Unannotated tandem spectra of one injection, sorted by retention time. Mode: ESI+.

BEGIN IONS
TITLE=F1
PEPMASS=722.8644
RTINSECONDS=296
380.1609 11
398.1529 70
399.1817 22
560.2651 100
560.4945 15
561.2273 49
561.4180 9
562.2566 11
562.4020 4
691.3350 3
721.3384 4
END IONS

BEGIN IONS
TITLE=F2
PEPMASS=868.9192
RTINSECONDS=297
398.1628 72
398.3080 10
399.1527 27
561.2877 7
706.4014 100
706.5754 23
707.4100 82
707.5767 11
708.4376 21
722.3978 82
722.5950 15
723.4246 64
723.5576 8
724.4694 17
END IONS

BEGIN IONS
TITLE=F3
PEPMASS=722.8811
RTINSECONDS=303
338.1776 9
366.2436 12
380.3017 8
398.1881 43
398.3339 9
399.0770 71
399.4363 14
559.0531 11
560.2076 75
561.2152 100
561.4188 17
562.2722 17
704.5227 8
705.3481 12
END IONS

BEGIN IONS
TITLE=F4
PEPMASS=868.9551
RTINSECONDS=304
380.1465 9
398.0872 42
398.2951 8
399.0816 19
706.4304 100
706.5952 8
707.4023 62
707.5800 13
708.4048 19
722.4043 81
722.5949 14
723.3707 70
723.5194 15
724.3999 23
END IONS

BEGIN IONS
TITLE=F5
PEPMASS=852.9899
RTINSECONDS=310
382.0845 4
398.2346 22
399.2400 13
434.0217 6
658.2405 3
705.5493 6
706.3891 100
706.6272 22
707.3972 91
707.6320 9
708.3952 19
709.3568 5
724.3369 6
851.4713 14
END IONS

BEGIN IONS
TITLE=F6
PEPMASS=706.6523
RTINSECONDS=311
398.1860 49
399.1425 31
400.1469 15
543.2719 20
560.3376 100
561.2410 74
561.4038 19
562.2430 13
565.5216 11
574.2722 12
586.8973 13
591.0845 15
687.1583 23
689.2313 23
END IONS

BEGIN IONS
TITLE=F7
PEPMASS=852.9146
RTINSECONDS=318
398.1370 35
399.1523 25
440.2406 21
462.8031 22
512.0532 18
542.0220 20
706.3120 65
706.5764 18
707.3267 100
707.5381 18
708.3890 30
815.0851 21
834.3690 22
843.4592 28
END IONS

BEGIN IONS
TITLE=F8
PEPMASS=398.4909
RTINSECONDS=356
126.0569 37
127.9593 37
152.9262 29
154.9470 37
169.9435 25
226.0523 23
263.0220 26
279.9614 33
327.1155 100
327.3260 38
381.0697 45
382.1111 47
383.0279 32
396.1978 22
END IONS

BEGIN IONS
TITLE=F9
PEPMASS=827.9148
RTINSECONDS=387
359.9594 36
367.9599 42
380.2317 39
414.1491 100
415.1780 43
438.9594 27
563.2719 27
698.6780 51
713.0532 43
726.2436 39
746.2408 30
790.2116 86
791.2720 31
808.4277 41
END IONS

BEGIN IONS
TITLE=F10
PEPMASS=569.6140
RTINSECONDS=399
353.0218 13
354.0230 3
509.1514 100
509.3479 8
510.1503 28
511.1666 5
END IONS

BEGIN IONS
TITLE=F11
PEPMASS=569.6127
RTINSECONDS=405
353.0511 30
354.1349 3
399.2093 93
509.1130 100
509.3292 35
510.1230 31
510.2972 40
510.4763 11
553.3345 46
END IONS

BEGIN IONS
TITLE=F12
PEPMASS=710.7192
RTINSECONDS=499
280.9901 15
380.2693 6
381.0997 7
394.0866 7
396.1090 100
397.1749 34
503.9596 7
538.2686 9
538.6824 6
540.5532 7
610.3148 22
611.3705 14
627.1508 8
692.3272 8
END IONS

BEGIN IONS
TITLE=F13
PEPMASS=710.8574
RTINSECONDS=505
380.1783 8
381.1384 5
396.1376 100
397.1553 22
398.0746 5
399.2718 4
538.3510 21
539.3865 14
610.4000 6
END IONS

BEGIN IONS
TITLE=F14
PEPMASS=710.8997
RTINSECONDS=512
366.2096 11
380.0290 14
396.0750 100
396.2305 30
397.1785 52
466.9923 11
508.3105 8
509.1468 9
510.3033 10
538.3583 16
539.4548 19
610.4187 21
646.2720 9
657.2419 11
END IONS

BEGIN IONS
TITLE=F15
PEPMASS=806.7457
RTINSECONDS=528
333.1467 11
351.9902 6
422.0935 15
440.0540 25
441.0866 19
464.0844 11
476.4279 11
525.0842 6
690.3346 7
717.2211 6
742.2834 100
743.3150 41
788.0224 8
788.3624 15
END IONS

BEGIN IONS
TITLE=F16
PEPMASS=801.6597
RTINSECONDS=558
489.1371 69
507.1243 33
598.3785 55
660.9360 39
661.2013 59
718.2950 38
731.8348 40
754.3800 41
765.4856 46
782.3057 64
783.2693 65
783.4711 59
784.4184 100
791.5535 44
END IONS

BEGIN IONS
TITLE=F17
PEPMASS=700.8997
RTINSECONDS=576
282.1467 4
369.8976 4
395.1156 4
435.0845 6
664.5715 10
665.4330 9
681.1904 5
681.6357 11
682.6000 100
682.8043 10
683.4681 27
683.6359 40
684.5082 10
684.8181 9
END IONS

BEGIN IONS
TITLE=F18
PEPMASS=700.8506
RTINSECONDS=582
326.1889 4
327.2271 5
328.2182 6
442.1378 5
646.5682 4
664.5007 6
664.7019 6
665.1956 5
665.6439 7
682.5825 100
682.7585 14
683.5645 34
684.4531 11
684.9327 5
END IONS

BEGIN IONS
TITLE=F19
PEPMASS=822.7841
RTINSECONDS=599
383.9430 18
385.0085 14
398.1116 25
399.9125 29
400.8800 17
401.9923 11
542.2562 19
543.2816 10
558.2498 12
561.1082 23
645.2762 9
661.2036 100
662.2809 17
663.1846 26
END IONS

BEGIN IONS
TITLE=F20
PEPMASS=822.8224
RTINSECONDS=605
384.0193 16
399.9428 5
400.9761 6
545.1069 5
599.2066 5
603.1300 6
645.1825 10
661.2131 28
662.2308 14
736.3678 6
764.2702 100
765.2895 35
766.2676 8
804.3874 5
END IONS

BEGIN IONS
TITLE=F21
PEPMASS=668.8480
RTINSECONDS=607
378.0840 4
379.0971 12
380.1387 100
381.1137 24
398.1047 4
409.0217 5
567.0564 4
632.4061 4
650.4279 5
END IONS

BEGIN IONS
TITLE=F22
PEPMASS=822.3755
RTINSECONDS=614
383.9046 18
454.0539 16
659.2568 15
661.1710 31
716.4012 15
739.4149 15
764.3228 26
765.2622 27
766.3478 16
803.4645 44
804.2836 100
804.6191 16
805.3496 54
806.4250 18
END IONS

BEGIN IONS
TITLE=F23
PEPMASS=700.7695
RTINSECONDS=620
282.0937 3
282.2848 4
646.4631 5
664.6332 12
665.5910 5
681.3861 3
682.6327 100
683.6094 46
684.0221 3
684.6104 9
END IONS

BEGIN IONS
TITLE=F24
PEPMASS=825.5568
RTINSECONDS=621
374.9906 28
399.1202 25
472.1156 20
508.9348 34
643.1947 26
666.3105 30
697.4283 22
718.2271 37
806.3583 100
806.5899 43
807.2358 43
807.5371 33
808.4344 22
808.5753 19
END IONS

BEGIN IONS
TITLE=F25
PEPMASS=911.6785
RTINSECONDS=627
449.0922 67
450.1371 69
465.9934 67
467.1911 64
468.0701 100
518.0852 65
646.4448 54
689.1161 78
753.4282 66
782.3657 64
812.1154 60
830.2394 60
863.5726 60
894.5684 64
END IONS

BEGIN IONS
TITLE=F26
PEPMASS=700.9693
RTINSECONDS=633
647.6097 4
664.5885 17
665.6048 8
682.5908 100
683.5929 42
684.6479 19
END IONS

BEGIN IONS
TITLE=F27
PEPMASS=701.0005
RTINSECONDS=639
282.1176 6
647.6545 3
664.5221 16
665.6227 7
681.5870 4
682.6045 100
683.5888 52
684.5488 7
END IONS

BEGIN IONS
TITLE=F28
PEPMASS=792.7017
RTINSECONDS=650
265.9712 7
369.9289 24
383.9832 37
384.9902 11
458.9610 8
531.0859 62
532.0940 19
545.1254 12
559.1067 64
560.1619 19
631.2171 100
632.2373 29
645.2563 48
646.2176 16
END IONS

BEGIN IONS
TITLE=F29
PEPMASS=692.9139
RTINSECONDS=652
380.1458 100
381.1426 28
396.1438 3
439.1975 4
452.1937 3
563.3434 3
564.3251 7
565.3024 4
674.4982 15
675.4970 5
676.5716 4
END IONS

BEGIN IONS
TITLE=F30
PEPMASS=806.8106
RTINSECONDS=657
266.0263 5
383.9705 63
385.0133 15
401.9590 3
545.1274 27
546.1046 10
645.2338 100
646.2216 34
647.2125 8
END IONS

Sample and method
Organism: Fungi
Instrument: amaZon X
Study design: Crude extracts of many fungal strains isolated from plant root endosphere were profiled by UPLC-ESI-MS/MS for chemotaxonomy. Each run is a different strain in pure culture.
Preparation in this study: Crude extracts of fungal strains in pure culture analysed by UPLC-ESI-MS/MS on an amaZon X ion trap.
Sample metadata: setting: root endosphere isolate; method: UPLC-ESI-MS/MS, amaZon X; material: crude extract of pure fungal culture
Dataset: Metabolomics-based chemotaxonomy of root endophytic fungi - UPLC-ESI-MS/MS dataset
